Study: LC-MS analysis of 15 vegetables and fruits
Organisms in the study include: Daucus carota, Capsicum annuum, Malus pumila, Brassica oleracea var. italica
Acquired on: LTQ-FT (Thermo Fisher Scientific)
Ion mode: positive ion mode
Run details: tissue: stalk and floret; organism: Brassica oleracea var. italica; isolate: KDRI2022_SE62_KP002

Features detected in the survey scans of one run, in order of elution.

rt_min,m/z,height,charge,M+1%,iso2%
96.03,655.278,1.3e4,-,-,-
96.09,390.267,4.8e4,-,-,-
96.09,668.177,8.8e3,-,-,-
96.09,412.251,7.0e3,-,-,-
96.17,632.448,3.8e4,-,-,-
96.17,1074.302,1.9e4,-,-,-
96.17,489.357,1.6e4,-,-,-
96.17,641.570,1.2e4,-,-,-
96.25,686.448,1.1e5,1,39,-
96.25,1127.645,9.1e3,-,-,-
96.25,852.357,8.5e3,-,-,-
96.32,401.290,2.5e4,-,-,-
96.32,748.640,2.3e4,-,-,-
96.32,688.197,8.1e3,-,-,-
96.32,593.150,7.4e3,-,-,-
96.32,446.275,7.1e3,-,-,-
96.39,661.522,9.4e4,1,50,-
96.39,335.258,7.0e4,1,25,-
96.39,959.830,6.8e4,1,72,42
96.39,1041.764,4.9e4,1,78,-
96.39,556.359,4.0e4,2,74,-
96.39,682.580,3.5e4,-,-,-
96.39,380.228,3.5e4,-,-,-
96.39,579.283,3.3e4,1,34,-
96.39,673.220,3.2e4,-,-,-
96.39,725.520,2.6e4,-,-,-
96.39,464.285,2.3e4,-,-,-
96.39,362.269,2.3e4,-,-,-
96.39,674.481,2.2e4,-,-,-
96.39,610.568,2.0e4,-,-,-
96.39,381.228,2.0e4,-,-,-
96.39,1019.802,1.7e4,-,-,-
96.39,394.295,1.6e4,-,-,-
96.39,615.791,1.6e4,-,-,-
96.39,962.254,1.5e4,-,-,-
96.39,835.633,1.5e4,-,-,-
96.39,714.480,1.3e4,-,-,-
96.39,695.499,1.1e4,-,-,-
96.39,517.389,9.6e3,-,-,-
96.39,480.303,8.1e3,-,-,-
96.46,641.297,7.2e4,1,39,-
96.46,707.507,2.5e4,-,-,-
96.46,698.449,2.3e4,-,-,-
96.46,708.512,1.9e4,-,-,-
96.46,561.269,1.3e4,-,-,-
96.54,352.303,1.1e4,-,-,-
96.54,1088.848,9.4e3,-,-,-
96.54,426.290,8.7e3,-,-,-
96.62,410.273,2.3e4,-,-,-
96.62,1076.310,8.0e3,-,-,-
96.62,466.272,7.2e3,-,-,-
96.70,596.310,3.2e4,1,30,-
96.70,699.221,1.9e4,-,-,-
96.70,655.277,1.1e4,-,-,-
96.70,1089.326,9.0e3,-,-,-
96.70,580.296,8.9e3,-,-,-
96.70,668.183,8.4e3,-,-,-
96.77,658.407,8.9e4,1,36,-
96.77,249.206,8.0e3,-,-,-
96.94,590.534,2.4e4,-,-,-
96.94,663.455,1.7e4,-,-,-
96.94,654.583,9.6e3,-,-,-
97.02,840.554,1.4e4,1,55,-
97.02,847.061,1.1e4,-,-,-
97.02,299.257,1.1e4,-,-,-
97.02,852.534,1.0e4,-,-,-
97.02,618.417,8.7e3,-,-,-
97.02,625.447,7.6e3,-,-,-
97.10,639.282,3.1e4,1,39,-
97.10,531.333,1.2e4,-,-,-
97.16,851.348,1.5e4,-,-,-
97.16,366.300,1.1e4,-,-,-
97.16,839.173,9.7e3,-,-,-
97.23,959.686,1.1e4,-,-,-
97.23,846.064,7.4e3,-,-,-
97.31,489.357,9.2e3,-,-,-
97.31,594.161,7.9e3,-,-,-
97.39,463.282,5.7e4,-,-,-
97.39,653.505,1.1e4,-,-,-
97.39,512.272,9.4e3,-,-,-
97.39,644.496,7.0e3,-,-,-
97.48,611.608,7.6e3,-,-,-
97.55,668.177,2.1e4,1,61,-
97.55,817.447,1.4e4,-,-,-
97.55,664.460,9.2e3,-,-,-
97.55,645.596,8.0e3,-,-,-
97.55,391.284,7.9e3,-,-,-
97.62,796.519,2.8e4,1,38,-
97.62,445.271,2.1e4,-,-,-
97.62,445.119,1.2e4,-,-,-
97.70,667.176,2.7e4,-,-,-
97.70,717.230,1.1e4,-,-,-
97.70,468.280,9.5e3,-,-,-
97.70,494.325,8.3e3,-,-,-
97.77,425.215,1.2e5,1,20,-
97.77,361.222,9.9e4,1,20,-
97.77,441.188,9.2e4,-,-,-
97.77,434.275,7.5e4,1,25,-
97.77,487.301,3.3e4,-,-,-
97.77,273.097,3.1e4,-,-,-
97.77,448.291,2.3e4,-,-,-
97.77,420.260,1.7e4,-,-,-
97.77,269.138,1.4e4,-,-,-
97.77,185.081,1.1e4,-,-,-
97.77,520.308,1.0e4,-,-,-
97.84,259.154,5.8e4,-,-,-
97.84,641.297,4.3e4,1,42,-
97.84,416.283,2.0e4,-,-,-
97.84,776.577,1.7e4,-,-,-
97.84,618.423,1.3e4,-,-,-
97.84,751.763,8.3e3,-,-,-
97.93,702.213,4.6e4,1,64,47
97.93,716.228,1.7e4,-,-,-
97.93,674.482,1.5e4,-,-,-
97.93,329.266,8.4e3,-,-,-
97.93,466.261,7.3e3,-,-,-
97.93,542.318,7.2e3,-,-,-
98.02,718.229,1.1e4,-,-,-
98.02,789.563,7.3e3,-,-,-
98.12,952.844,9.1e3,-,-,-
98.19,1089.326,1.3e4,-,-,-
98.26,539.352,8.1e4,1,31,-
98.26,269.258,1.7e4,-,-,-
98.26,577.306,1.4e4,-,-,-
98.26,480.283,9.6e3,-,-,-
98.33,647.575,1.9e4,-,-,-
98.33,228.232,1.4e4,-,-,-
98.33,494.322,7.1e3,-,-,-
98.39,409.273,1.2e5,1,29,-
98.39,484.398,9.7e3,-,-,-
98.39,736.625,9.6e3,-,-,-
98.47,506.256,2.2e4,-,-,-
98.47,534.289,1.3e4,-,-,-
98.47,596.414,1.0e4,-,-,-
98.47,701.220,7.7e3,-,-,-
98.56,489.227,8.6e4,1,33,-
98.56,520.270,7.0e4,-,-,-
98.66,631.119,1.5e4,-,-,-
98.66,952.845,8.0e3,-,-,-
98.73,385.331,6.5e4,1,25,-
98.73,775.568,1.5e4,-,-,-
98.81,655.276,4.6e4,1,40,-
98.81,788.572,1.5e4,-,-,-
98.89,644.496,3.0e4,1,26,-
98.89,698.427,1.5e4,-,-,-
98.89,639.282,1.4e4,-,-,-
98.89,613.688,1.2e4,-,-,-
98.89,664.450,7.5e3,-,-,-
98.96,1088.864,9.8e3,-,-,-
98.96,643.452,7.4e3,-,-,-
99.04,963.630,1.0e4,-,-,-
99.13,687.496,6.3e4,1,51,-
99.13,951.836,1.4e4,-,-,-
99.13,1076.306,1.0e4,-,-,-
99.13,958.608,8.6e3,-,-,-
99.22,1086.327,1.7e4,-,-,-
99.22,795.605,1.3e4,-,-,-
99.22,655.374,9.4e3,-,-,-
99.22,663.210,6.9e3,-,-,-
99.27,617.418,5.6e4,1,47,-
99.27,796.521,2.1e4,-,-,-
99.27,631.397,1.5e4,-,-,-
99.27,1381.122,1.0e4,-,-,-
99.27,401.287,7.7e3,-,-,-
99.27,430.315,7.5e3,-,-,-
99.32,615.405,1.0e5,-,-,-
99.32,633.415,2.5e4,-,-,-
99.32,1087.327,1.8e4,-,-,-
99.32,957.601,1.5e4,-,-,-
99.32,649.404,1.1e4,-,-,-
99.32,670.711,1.0e4,-,-,-
99.32,305.267,7.2e3,-,-,-
99.38,599.409,1.1e5,1,47,12
99.38,445.120,8.9e4,1,37,21
99.38,616.409,6.7e4,-,-,-
99.38,794.605,2.6e4,-,-,-
99.38,615.786,1.2e4,-,-,-
99.43,426.301,4.6e4,-,-,-
99.43,429.089,2.6e4,-,-,-
99.43,463.131,1.9e4,-,-,-
99.43,371.101,1.8e4,-,-,-
99.43,297.082,1.2e4,-,-,-
99.43,570.457,1.2e4,-,-,-
99.49,581.399,5.1e4,1,52,-
99.49,669.606,1.0e4,-,-,-
99.49,584.410,9.8e3,-,-,-
99.49,1039.275,7.8e3,-,-,-
99.58,304.263,2.4e4,-,-,-
99.58,580.383,2.1e4,-,-,-
99.58,634.414,1.7e4,-,-,-
99.58,512.328,1.1e4,-,-,-
99.58,817.450,1.1e4,-,-,-
99.58,596.314,8.5e3,-,-,-
99.68,556.443,2.7e4,-,-,-
99.68,1075.311,1.9e4,-,-,-
99.68,964.815,1.7e4,-,-,-
99.68,655.579,1.3e4,-,-,-
99.75,392.315,3.7e4,-,-,-
99.75,851.340,1.3e4,-,-,-
99.82,796.524,2.7e4,-,-,-
